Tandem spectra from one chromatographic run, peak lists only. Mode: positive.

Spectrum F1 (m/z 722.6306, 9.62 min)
115.112: 60 / 117.089: 100 / 173.152: 57 / 175.133: 37 / 231.200: 21
233.171: 57 / 283.258: 29 / 289.243: 24 / 307.256: 22 / 365.140: 27
381.111: 32 / 386.290: 19 / 698.493: 27 / 714.041: 33 / 715.054: 20
719.628: 33 / 720.045: 28 / 720.211: 31 / 720.531: 20 / 720.566: 27
720.629: 28 / 722.634: 30

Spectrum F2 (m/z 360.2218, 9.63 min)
105.034: 34 / 106.038: 2 / 107.038: 2 / 107.970: 2 / 123.938: 2
149.058: 2 / 163.042: 2 / 163.075: 100 / 164.079: 11 / 165.081: 2
181.099: 2 / 228.167: 2 / 295.196: 1 / 296.197: 2 / 354.882: 2

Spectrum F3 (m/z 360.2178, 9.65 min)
104.950: 2 / 105.033: 43 / 106.035: 2 / 107.965: 3 / 111.078: 2
123.078: 2 / 123.944: 2 / 163.075: 100 / 164.077: 20 / 165.082: 1
193.120: 2 / 255.192: 2

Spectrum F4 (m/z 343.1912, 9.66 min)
105.032: 36 / 106.035: 4 / 107.965: 8 / 123.942: 4 / 163.075: 100
164.076: 15 / 175.956: 4 / 193.151: 4 / 261.108: 3 / 265.136: 4
273.200: 4 / 311.223: 4 / 325.207: 4 / 341.273: 6

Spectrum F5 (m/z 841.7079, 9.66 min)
115.111: 17 / 117.092: 6 / 173.153: 18 / 174.161: 5 / 227.201: 5
231.195: 14 / 232.202: 6 / 289.234: 6 / 369.261: 5 / 371.239: 5
485.337: 4 / 487.319: 6 / 521.407: 4 / 598.453: 6 / 795.544: 5
837.261: 4 / 838.261: 4 / 838.345: 5 / 838.638: 78 / 839.137: 100
839.638: 60 / 840.144: 16

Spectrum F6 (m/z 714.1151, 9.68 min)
115.111: 40 / 117.089: 30 / 173.154: 72 / 175.136: 44 / 214.154: 32
231.196: 100 / 232.194: 23 / 233.175: 27 / 250.202: 32 / 269.719: 44
272.193: 25 / 289.236: 25 / 298.740: 66 / 299.236: 23 / 328.269: 38
356.786: 31 / 414.825: 25 / 416.319: 26 / 710.514: 29 / 711.027: 26
712.009: 40 / 712.522: 40

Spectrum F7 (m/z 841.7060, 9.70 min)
99.081: 3 / 115.076: 4 / 115.111: 8 / 117.092: 11 / 173.152: 19
175.133: 4 / 231.194: 7 / 232.180: 3 / 233.174: 7 / 289.237: 3
291.217: 3 / 347.280: 3 / 371.243: 6 / 429.279: 4 / 482.374: 3
795.546: 4 / 830.121: 3 / 830.628: 5 / 838.636: 99 / 839.136: 100
839.639: 48 / 840.144: 20

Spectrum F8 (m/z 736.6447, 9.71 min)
110.066: 13 / 173.152: 36 / 202.994: 15 / 239.153: 19 / 255.232: 14
293.170: 15 / 337.098: 15 / 365.131: 17 / 377.880: 14 / 464.328: 14
475.291: 13 / 698.473: 13 / 698.987: 21 / 728.548: 13 / 729.056: 19
731.948: 15 / 732.072: 13 / 733.026: 30 / 733.519: 100 / 734.016: 64
734.525: 22 / 735.014: 19

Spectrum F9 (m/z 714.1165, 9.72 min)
115.111: 36 / 117.090: 24 / 173.154: 100 / 175.131: 13 / 231.195: 41
233.175: 27 / 241.200: 13 / 269.719: 19 / 270.218: 18 / 289.236: 20
298.742: 38 / 299.245: 12 / 301.216: 12 / 327.763: 28 / 347.275: 17
356.783: 22 / 357.285: 12 / 359.257: 13 / 385.805: 12 / 386.299: 11
414.825: 12 / 443.852: 14

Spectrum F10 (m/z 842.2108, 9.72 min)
115.111: 13 / 117.091: 13 / 159.138: 6 / 173.152: 26 / 174.156: 7
175.131: 7 / 185.134: 4 / 231.194: 10 / 233.171: 13 / 289.238: 4
369.263: 5 / 429.282: 4 / 728.004: 8 / 728.522: 5 / 830.620: 5
838.635: 68 / 839.034: 4 / 839.137: 98 / 839.342: 4 / 839.641: 100
840.137: 30 / 840.641: 17

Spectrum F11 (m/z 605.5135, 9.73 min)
117.090: 38 / 173.152: 67 / 231.200: 28 / 233.174: 46 / 255.233: 51
261.110: 31 / 272.202: 34 / 298.742: 39 / 321.253: 30 / 321.913: 28
359.247: 30 / 365.135: 100 / 366.134: 56 / 597.950: 51 / 598.117: 53
598.147: 58 / 598.453: 81 / 599.776: 77 / 600.128: 49 / 600.431: 43
601.751: 40 / 603.781: 44

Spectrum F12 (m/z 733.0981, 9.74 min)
98.011: 13 / 115.112: 20 / 117.089: 13 / 173.153: 37 / 233.173: 21
251.163: 17 / 291.218: 13 / 309.272: 26 / 337.102: 16 / 347.276: 18
503.297: 21 / 724.503: 14 / 728.051: 19 / 728.517: 16 / 729.011: 100
729.512: 89 / 730.012: 34 / 730.547: 21 / 730.634: 27 / 730.993: 15
731.049: 15 / 731.563: 19

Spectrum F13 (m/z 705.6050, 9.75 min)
115.111: 9 / 116.112: 3 / 173.114: 5 / 173.152: 16 / 173.179: 3
175.133: 8 / 231.193: 12 / 232.197: 3 / 233.175: 6 / 289.236: 9
291.216: 6 / 343.141: 3 / 361.196: 3 / 365.135: 100 / 366.138: 31
367.142: 5 / 407.305: 3 / 408.304: 4 / 541.393: 3 / 570.055: 3
697.523: 3 / 703.010: 4

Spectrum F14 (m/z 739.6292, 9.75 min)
115.111: 4 / 117.089: 5 / 173.150: 15 / 307.286: 3 / 347.282: 3
714.025: 3 / 714.549: 5 / 715.037: 4 / 729.044: 4 / 735.502: 3
735.994: 13 / 736.493: 20 / 736.569: 100 / 736.867: 3 / 737.011: 10
737.068: 81 / 737.159: 4 / 737.419: 3 / 737.494: 11 / 737.569: 33
737.997: 3 / 738.077: 16

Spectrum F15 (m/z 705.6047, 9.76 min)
115.112: 2 / 117.091: 6 / 173.152: 17 / 174.157: 3 / 175.134: 3
227.196: 2 / 231.195: 8 / 232.195: 6 / 233.175: 6 / 249.207: 3
289.237: 6 / 291.214: 3 / 343.163: 2 / 349.262: 3 / 365.135: 100
366.139: 24 / 367.141: 3 / 368.157: 2 / 485.361: 2 / 702.177: 3
702.514: 3 / 703.543: 2

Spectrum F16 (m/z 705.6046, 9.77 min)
115.114: 4 / 116.112: 4 / 117.092: 4 / 159.140: 3 / 173.153: 17
175.132: 4 / 227.202: 3 / 231.195: 13 / 232.040: 2 / 232.198: 3
233.175: 6 / 289.236: 3 / 291.216: 4 / 307.248: 3 / 347.282: 2
365.136: 100 / 366.140: 24 / 367.141: 6 / 465.343: 3 / 702.171: 2
702.852: 4 / 703.511: 3

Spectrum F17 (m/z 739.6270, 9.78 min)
115.111: 7 / 117.092: 7 / 173.153: 9 / 174.160: 6 / 233.175: 4
269.242: 6 / 289.237: 3 / 356.776: 3 / 369.257: 3 / 714.036: 6
714.526: 4 / 715.047: 4 / 735.494: 13 / 735.996: 25 / 736.498: 13
736.568: 84 / 737.005: 9 / 737.068: 100 / 737.466: 3 / 737.570: 65
737.998: 5 / 738.070: 23

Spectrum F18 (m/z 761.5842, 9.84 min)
115.071: 6 / 117.089: 6 / 143.108: 6 / 218.920: 6 / 221.140: 8
283.259: 9 / 291.185: 9 / 337.101: 7 / 356.077: 6 / 366.138: 9
378.974: 7 / 690.928: 7 / 714.459: 7 / 727.506: 100 / 728.010: 77
728.505: 29 / 729.014: 10 / 742.508: 11 / 743.493: 11 / 758.126: 7
758.566: 8 / 759.607: 8

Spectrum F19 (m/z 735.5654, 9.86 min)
115.111: 14 / 157.122: 7 / 163.029: 6 / 173.154: 22 / 181.048: 5
213.178: 6 / 227.203: 6 / 269.244: 11 / 280.182: 6 / 309.268: 6
365.126: 10 / 395.887: 6 / 423.812: 6 / 501.335: 7 / 714.560: 6
724.512: 6 / 730.927: 6 / 732.368: 5 / 733.014: 91 / 733.517: 100
733.870: 8 / 734.021: 53

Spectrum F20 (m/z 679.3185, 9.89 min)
141.113: 2 / 144.921: 2 / 157.118: 2 / 173.153: 4 / 175.129: 3
212.183: 2 / 214.154: 2 / 226.948: 3 / 245.815: 2 / 283.259: 2
303.890: 2 / 337.105: 51 / 338.107: 12 / 339.113: 3 / 361.330: 2
365.136: 100 / 365.233: 2 / 366.140: 30 / 367.139: 3 / 368.138: 2
398.986: 2 / 447.328: 2

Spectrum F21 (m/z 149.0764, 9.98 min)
105.033: 100 / 109.976: 18 / 111.968: 23 / 114.969: 26 / 115.967: 20
124.012: 21 / 126.964: 22 / 128.022: 26 / 129.072: 20 / 129.929: 19
130.005: 18 / 130.967: 61 / 131.003: 23 / 131.971: 18 / 132.007: 44
133.960: 20 / 139.049: 26 / 140.950: 18

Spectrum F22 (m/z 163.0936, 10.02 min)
98.978: 10 / 100.943: 9 / 101.962: 9 / 102.107: 7 / 103.956: 8
105.046: 100 / 106.047: 14 / 108.971: 7 / 113.978: 8 / 119.962: 6
121.983: 12 / 133.986: 7 / 136.960: 7 / 139.997: 29 / 142.001: 7
142.993: 7 / 144.015: 6 / 145.940: 7 / 151.025: 10 / 151.089: 8
159.983: 7 / 163.092: 69

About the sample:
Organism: Homo sapiens
MS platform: maXis
This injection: material: skin swab
Study: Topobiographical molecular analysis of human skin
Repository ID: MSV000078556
